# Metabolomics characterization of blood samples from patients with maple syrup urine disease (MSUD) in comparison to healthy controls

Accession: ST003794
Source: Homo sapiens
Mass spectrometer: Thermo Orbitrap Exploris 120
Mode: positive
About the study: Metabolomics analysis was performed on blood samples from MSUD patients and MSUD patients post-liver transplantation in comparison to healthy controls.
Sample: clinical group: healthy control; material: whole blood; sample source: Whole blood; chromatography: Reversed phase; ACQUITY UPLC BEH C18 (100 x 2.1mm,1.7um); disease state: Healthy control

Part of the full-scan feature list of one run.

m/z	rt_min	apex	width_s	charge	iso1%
246.134	0.71	1.1e5	4	-	-
216.123	0.71	1.1e6	3	1	10
362.985	0.71	2.3e5	11	-	-
562.095	0.71	1.2e5	4	-	-
293.126	0.71	1.2e5	10	-	-
223.634	0.72	8.3e5	2	-	-
185.630	0.72	3.9e5	4	-	-
262.103	0.72	1.7e5	2	-	-
174.076	0.72	1.2e5	6	-	-
293.124	0.72	1.2e5	3	-	-
88.076	0.72	1.1e5	9	-	-
607.089	0.72	1.7e5	4	-	-
83.086	0.72	1.3e5	12	-	-
267.970	0.72	1.2e5	11	-	-
446.261	0.72	1.1e5	2	-	-
190.107	0.72	1.0e5	3	-	-
148.043	0.73	4.7e5	3	-	-
560.079	0.73	2.7e5	4	-	-
684.256	0.73	1.7e5	6	-	-
167.154	0.73	1.6e5	20	-	-
200.128	0.73	3.9e5	3	1	16
187.108	0.73	3.1e5	3	-	-
170.096	0.73	2.5e5	17	-	-
101.096	0.74	6.0e5	23	-	-
148.060	0.74	2.8e5	3	-	-
130.050	0.74	2.1e5	4	-	-
203.103	0.74	1.9e5	5	-	-
351.151	0.74	1.5e5	7	-	-
606.085	0.74	9.2e5	4	-	-
335.064	0.74	4.1e5	3	-	-
317.084	0.74	2.5e5	12	-	-
667.230	0.74	2.3e5	3	1	29
649.219	0.74	1.5e5	6	1	32
689.212	0.74	1.1e5	3	-	-
166.026	0.74	1.1e5	5	-	-
259.092	0.75	3.8e5	2	-	-
210.071	0.75	2.5e5	2	-	-
307.113	0.75	2.0e5	4	-	-
180.088	0.75	1.3e6	1	1	8
200.972	0.75	4.3e5	12	-	-
223.064	0.75	9.3e5	21	-	-
466.135	0.75	5.7e5	3	1	18
229.118	0.75	4.5e5	2	-	-
143.082	0.75	2.9e5	2	-	-
325.043	0.75	2.1e5	3	-	-
177.956	0.75	1.6e5	10	-	-
102.092	0.75	1.2e5	4	-	-
432.057	0.75	1.1e5	2	-	-
245.113	0.76	7.8e5	2	1	15
343.211	0.76	4.1e5	28	-	-
102.970	0.76	3.3e5	11	-	-
444.032	0.76	3.0e5	6	-	-
148.976	0.76	2.8e5	9	-	-
248.113	0.76	2.1e5	1	-	-
174.087	0.76	1.6e5	2	-	-
152.038	0.76	1.3e5	3	-	-
136.953	0.76	1.2e5	9	-	-
120.981	0.76	1.2e5	8	-	-
434.123	0.76	1.1e5	3	-	-
187.071	0.76	1.1e5	3	-	-
84.960	0.76	3.4e5	9	-	-
329.160	0.76	2.9e5	17	-	-
365.883	0.77	2.4e5	7	-	-
152.057	0.77	2.2e5	2	-	-
95.016	0.77	1.1e5	4	-	-
277.103	0.77	1.2e6	2	1	11
192.032	0.77	7.1e5	4	-	-
185.999	0.77	3.1e5	3	-	-
101.060	0.78	5.8e5	2	-	-
161.130	0.78	4.9e5	2	-	-
611.969	0.78	1.3e5	11	-	-
224.068	0.79	5.1e5	2	-	-
120.090	0.79	3.1e5	1	-	-
175.031	0.79	2.8e5	13	-	-
288.949	0.79	2.4e5	7	-	-
254.092	0.79	2.0e5	2	-	-
304.922	0.79	1.3e5	10	-	-
474.104	0.79	1.3e5	1	-	-
180.033	0.79	1.3e5	2	-	-
454.816	0.79	1.2e5	5	-	-
206.048	0.79	1.1e5	3	-	-
581.187	0.79	2.5e5	2	1	25
291.599	0.79	2.2e5	2	-	-
276.119	0.79	2.1e5	3	-	-
135.945	0.79	1.9e5	3	-	-
201.123	0.79	1.3e5	2	-	-
463.089	0.80	9.4e5	2	1	15
458.083	0.80	9.0e5	2	1	14
120.091	0.80	6.6e5	3	-	-
173.067	0.80	2.4e5	2	-	-
378.116	0.80	2.0e5	3	-	-
409.182	0.80	1.4e5	2	-	-
337.889	0.80	1.3e5	6	-	-
202.039	0.80	1.1e5	1	-	-
291.097	0.80	1.3e6	2	-	-
384.046	0.80	7.7e5	2	1	13
520.312	0.80	5.5e5	3	1	37
260.149	0.80	3.2e5	2	-	-
140.068	0.80	2.9e5	2	-	-
580.168	0.80	2.4e5	1	-	-
606.920	0.80	2.3e5	5	-	-
482.811	0.80	2.0e5	4	-	-
105.004	0.80	2.0e5	9	-	-
163.940	0.80	1.5e5	3	-	-
460.291	0.80	1.2e5	2	-	-
288.084	0.80	1.1e5	2	-	-
259.014	0.80	1.1e5	1	-	-
191.048	0.80	7.6e5	2	-	-
146.118	0.80	4.7e5	2	-	-
273.654	0.80	1.8e5	2	-	-
290.135	0.80	1.7e5	2	-	-
130.965	0.80	1.5e5	8	-	-
162.076	0.81	1.2e6	2	1	8
181.053	0.81	6.2e5	2	-	-
216.123	0.81	6.1e5	2	-	-
298.132	0.81	5.5e5	1	-	-
200.128	0.81	5.2e5	2	-	-
370.052	0.81	3.5e5	1	-	-
231.098	0.81	3.5e5	2	-	-
542.069	0.81	3.1e5	2	-	-
640.162	0.81	2.5e5	1	-	-
320.145	0.81	2.4e5	2	-	-
208.064	0.81	2.1e5	2	-	-
693.073	0.81	1.7e5	1	-	-
155.082	0.81	1.3e5	3	-	-
178.086	0.81	6.1e5	2	-	-
87.264	0.81	2.9e5	1	-	-
448.979	0.81	2.2e5	2	-	-
284.170	0.81	2.1e5	1	-	-
260.106	0.81	2.0e5	2	-	-
362.156	0.81	1.3e5	1	-	-
263.124	0.81	1.3e5	2	-	-
245.077	0.82	1.1e6	2	-	-
744.083	0.82	9.9e5	2	1	30
641.145	0.82	9.8e5	5	-	-
293.087	0.82	7.7e5	6	-	-
267.078	0.82	7.0e5	2	2	29
484.277	0.82	6.7e5	2	-	-
294.096	0.82	6.6e5	4	-	-
189.087	0.82	5.7e5	2	-	-
260.097	0.82	5.3e5	1	2	23
260.124	0.82	5.0e5	2	-	-
719.084	0.82	4.7e5	4	1	17
190.107	0.82	4.1e5	2	-	-
452.133	0.82	4.1e5	2	-	-
205.081	0.82	3.4e5	2	2	24
209.056	0.82	3.0e5	2	-	-
487.150	0.82	2.8e5	2	-	-
375.510	0.82	2.7e5	4	-	-
496.144	0.82	2.6e5	1	-	-
104.071	0.82	2.5e5	2	-	-
217.129	0.82	2.5e5	1	-	-
77.347	0.82	2.5e5	2	-	-
156.077	0.82	2.5e5	2	-	-
136.062	0.82	2.4e5	1	-	-
87.018	0.82	2.1e5	1	-	-
282.092	0.82	2.0e5	2	-	-
173.092	0.82	2.0e5	2	-	-
695.060	0.82	1.9e5	4	-	-
233.642	0.82	1.6e5	1	-	-
581.160	0.82	1.6e5	1	-	-
146.092	0.82	1.5e5	2	-	-
368.112	0.82	1.5e5	3	-	-
74.024	0.82	1.5e5	2	-	-
194.048	0.82	1.5e5	2	-	-
255.232	0.82	1.4e5	5	-	-
375.199	0.82	1.2e5	1	-	-
364.065	0.82	1.5e6	2	1	14
77.456	0.82	1.4e6	2	-	-
233.067	0.82	1.4e6	4	1	10
268.086	0.82	6.3e5	2	2	22
239.020	0.82	6.1e5	2	-	-
276.083	0.82	5.8e5	3	2	26
97.028	0.82	5.8e5	3	-	-
712.112	0.82	3.5e5	2	-	-
376.014	0.82	3.4e5	2	-	-
77.568	0.82	2.9e5	2	-	-
549.533	0.82	2.7e5	3	2	37
332.091	0.82	2.5e5	1	-	-
160.043	0.82	2.4e5	1	-	-
776.084	0.82	2.3e5	4	-	-
139.050	0.82	2.2e5	2	-	-
751.021	0.82	2.1e5	2	-	-
188.103	0.82	2.1e5	1	-	-
478.134	0.82	2.0e5	2	-	-
269.161	0.82	1.9e5	2	-	-
495.006	0.82	1.9e5	4	-	-
136.060	0.82	1.9e5	2	-	-
73.065	0.82	1.8e5	2	-	-
248.025	0.82	1.7e5	3	-	-
135.084	0.82	1.7e5	2	-	-
97.029	0.82	1.6e5	2	-	-
190.964	0.82	1.5e5	2	-	-
535.164	0.82	1.5e5	1	-	-
244.078	0.82	1.4e5	2	-	-
115.050	0.82	1.4e5	3	-	-
230.139	0.82	1.2e5	2	-	-
350.052	0.83	1.3e6	4	-	-
158.118	0.83	1.2e6	2	1	9
202.144	0.83	1.1e6	2	1	11
223.634	0.83	6.7e5	2	2	23
87.264	0.83	3.9e5	4	-	-
219.134	0.83	3.4e5	2	-	-
170.033	0.83	2.4e5	3	-	-
724.061	0.83	2.1e5	2	2	81
229.634	0.83	2.1e5	2	-	-
230.114	0.83	2.1e5	2	-	-
159.014	0.83	2.1e5	3	-	-
409.154	0.83	1.6e5	1	-	-
461.988	0.83	1.4e5	5	-	-
629.008	0.83	1.2e5	3	-	-
616.017	0.83	1.2e5	4	-	-
189.796	0.83	1.1e5	3	-	-
337.064	0.83	1.0e5	2	-	-
160.061	0.83	6.6e5	6	1	12
185.030	0.83	5.8e5	3	-	-
119.018	0.83	4.4e5	2	-	-
247.006	0.83	2.4e5	3	-	-
128.023	0.83	2.4e5	2	-	-
433.007	0.83	2.2e5	5	-	-
251.993	0.83	2.0e5	2	-	-
753.022	0.83	1.9e5	4	1	65
86.096	0.83	1.9e5	2	-	-
446.109	0.83	1.9e5	3	-	-
249.004	0.83	1.6e5	3	-	-
461.055	0.83	1.5e5	3	-	-
133.050	0.83	1.4e5	4	-	-
829.283	0.83	1.1e5	3	-	-
694.057	0.84	7.2e5	4	-	-
350.101	0.84	5.5e5	5	1	17
98.984	0.84	4.6e5	3	-	-
248.006	0.84	4.4e5	3	-	-
686.149	0.84	3.6e5	3	1	34
377.014	0.84	3.3e5	2	2	59
177.024	0.84	3.3e5	3	-	-
735.048	0.84	2.9e5	4	-	-
351.097	0.84	2.1e5	2	-	-
716.075	0.84	2.0e5	2	-	-
205.029	0.84	1.9e5	2	-	-
493.005	0.84	1.8e5	2	-	-
272.970	0.84	1.5e5	5	-	-
226.078	0.84	1.5e5	4	-	-
396.107	0.84	1.4e5	4	-	-
237.028	0.84	1.2e5	2	-	-
394.112	0.84	1.2e5	2	-	-
320.091	0.84	1.2e5	6	-	-
708.086	0.84	1.2e5	3	-	-
698.064	0.84	1.1e5	2	-	-
187.985	0.84	1.1e5	3	-	-
106.023	0.84	1.1e5	4	-	-
226.082	0.84	1.1e5	3	-	-
368.027	0.84	9.1e5	4	-	-
615.014	0.84	7.3e5	4	-	-
192.159	0.84	4.8e5	4	-	-
174.991	0.84	4.7e5	4	-	-
193.002	0.84	4.0e5	4	-	-
519.053	0.84	3.0e5	3	-	-
491.997	0.84	2.8e5	4	-	-
454.984	0.84	2.1e5	4	-	-
368.530	0.84	2.0e5	3	-	-
207.966	0.84	1.8e5	4	-	-
231.031	0.84	1.7e5	3	-	-
555.030	0.84	1.5e5	3	-	-
723.558	0.84	1.3e5	2	-	-
579.074	0.84	1.3e5	3	-	-
270.999	0.84	1.2e5	4	-	-
103.521	0.84	5.0e5	2	-	-
287.024	0.84	1.5e5	3	-	-
290.980	0.84	1.3e5	4	-	-
650.947	0.85	2.2e5	3	-	-
441.111	0.85	1.5e5	4	-	-
223.523	0.85	1.0e6	4	2	16
689.051	0.85	4.8e5	4	-	-
150.058	0.85	4.0e5	1	-	-
205.120	0.85	2.2e5	3	-	-
230.982	0.85	1.1e5	6	-	-
233.982	0.86	3.7e5	3	-	-
221.059	0.86	3.6e5	3	2	31
142.086	0.86	3.4e5	4	-	-
188.023	0.86	1.6e5	3	-	-
570.864	0.86	1.3e5	3	-	-
387.010	0.86	5.6e5	4	-	-
409.910	0.86	3.0e5	3	-	-
115.029	0.86	2.6e5	3	-	-
169.061	0.86	2.3e5	2	-	-
175.031	0.86	1.4e5	1	-	-
94.515	0.86	1.3e5	3	-	-
212.015	0.86	1.2e5	4	-	-
349.073	0.87	6.6e5	3	-	-
114.074	0.87	2.6e5	15	-	-
642.149	0.87	1.9e5	4	-	-
654.141	0.87	1.3e5	1	-	-
288.942	0.87	1.3e5	3	-	-
590.090	0.87	1.2e5	4	-	-
498.106	0.87	8.7e5	2	1	19
214.517	0.87	2.9e5	5	-	-
664.117	0.87	1.7e5	2	-	-
365.049	0.87	1.5e5	1	-	-
151.058	0.88	2.8e5	2	-	-
131.034	0.88	2.4e5	3	-	-
302.117	0.88	2.1e5	4	-	-
360.224	0.88	1.5e5	2	-	-
266.125	0.88	1.4e5	2	-	-
148.043	0.88	1.0e6	4	-	-
243.144	0.88	7.5e5	2	-	-
444.130	0.88	6.5e5	2	-	-
306.093	0.88	6.3e5	3	1	15
484.277	0.88	5.8e5	2	-	-
307.084	0.88	5.3e5	2	-	-
72.905	0.88	5.3e5	1	-	-
182.104	0.88	4.9e5	4	-	-
180.616	0.88	4.8e5	2	-	-
274.081	0.88	3.4e5	2	-	-
102.055	0.88	2.3e5	2	-	-
172.097	0.88	2.2e5	2	-	-
447.971	0.88	1.6e5	2	-	-
199.642	0.88	1.4e5	3	-	-
236.168	0.88	1.3e5	1	-	-
232.509	0.88	1.2e5	5	-	-
311.084	0.88	1.2e5	3	-	-
654.097	0.88	1.1e5	3	-	-
181.072	0.88	1.0e5	2	-	-
282.120	0.89	1.3e6	2	-	-
102.128	0.89	1.2e6	2	-	-
159.028	0.89	1.2e6	4	1	6
77.023	0.89	9.0e5	2	-	-
233.059	0.89	7.0e5	2	-	-
76.021	0.89	6.0e5	1	-	-
201.087	0.89	5.3e5	2	-	-
162.022	0.89	5.2e5	2	-	-
84.044	0.89	4.4e5	2	-	-
231.139	0.89	4.1e5	2	-	-
963.223	0.89	3.7e5	1	-	-
68.353	0.89	3.5e5	1	-	-
251.070	0.89	3.5e5	2	-	-
613.177	0.89	3.1e5	1	-	-
199.113	0.89	3.1e5	1	-	-
655.154	0.89	2.6e5	1	-	-
291.064	0.89	2.4e5	2	-	-
278.081	0.89	2.3e5	2	-	-
434.503	0.89	2.1e5	3	-	-
694.086	0.89	2.1e5	1	-	-
77.022	0.89	2.0e5	2	-	-
922.259	0.89	2.0e5	1	-	-
173.128	0.89	1.5e5	2	-	-
203.608	0.89	1.3e5	3	-	-
151.055	0.89	1.3e5	2	-	-
251.119	0.89	1.2e5	2	-	-
280.139	0.89	1.2e5	4	-	-
600.182	0.89	7.9e5	2	1	20
166.072	0.89	7.3e5	2	-	-
231.098	0.89	6.0e5	2	-	-
175.002	0.89	4.5e5	4	-	-
290.080	0.89	4.4e5	2	-	-
201.123	0.89	3.2e5	2	-	-
383.167	0.89	2.7e5	2	-	-
245.059	0.89	2.1e5	2	-	-
300.203	0.89	2.0e5	2	-	-
218.790	0.89	1.9e5	3	-	-
416.214	0.89	1.9e5	2	-	-
220.998	0.89	1.8e5	2	-	-
346.038	0.89	1.8e5	2	-	-
173.523	0.89	1.6e5	2	-	-
232.598	0.89	1.3e5	2	-	-
76.039	0.89	1.2e5	4	-	-
340.081	0.89	1.1e5	5	-	-
406.146	0.89	1.1e5	2	-	-
234.097	0.89	5.3e5	2	-	-
215.139	0.89	5.3e5	3	-	-
214.647	0.89	4.6e5	2	2	25
182.528	0.89	2.9e5	2	-	-
346.047	0.89	2.8e5	4	-	-
255.081	0.89	2.6e5	2	-	-
292.133	0.89	2.3e5	2	-	-
254.589	0.89	2.1e5	2	-	-
180.100	0.89	1.7e5	1	-	-
170.118	0.89	1.6e5	2	-	-
85.029	0.89	1.6e5	7	-	-
232.129	0.89	1.3e5	2	-	-
330.073	0.90	1.0e6	4	-	-
352.117	0.90	9.1e5	2	1	12
189.123	0.90	6.0e5	2	-	-
295.066	0.90	4.6e5	4	-	-
653.094	0.90	3.8e5	3	-	-
345.615	0.90	2.8e5	3	2	30
276.119	0.90	2.2e5	2	-	-
477.042	0.90	1.6e5	3	-	-
153.041	0.90	2.7e5	2	-	-
482.048	0.90	2.0e5	3	-	-
210.061	0.90	1.7e5	2	-	-
129.018	0.90	1.7e5	2	-	-
230.152	0.90	1.5e5	2	-	-
175.108	0.91	1.3e6	2	-	-
383.138	0.91	1.3e6	2	1	16
359.156	0.91	2.0e5	2	-	-
311.146	0.91	1.9e5	2	-	-
183.067	0.91	1.5e5	4	-	-
215.016	0.91	1.4e5	2	-	-
366.097	0.91	1.1e6	2	1	14
378.097	0.91	8.9e5	3	1	15
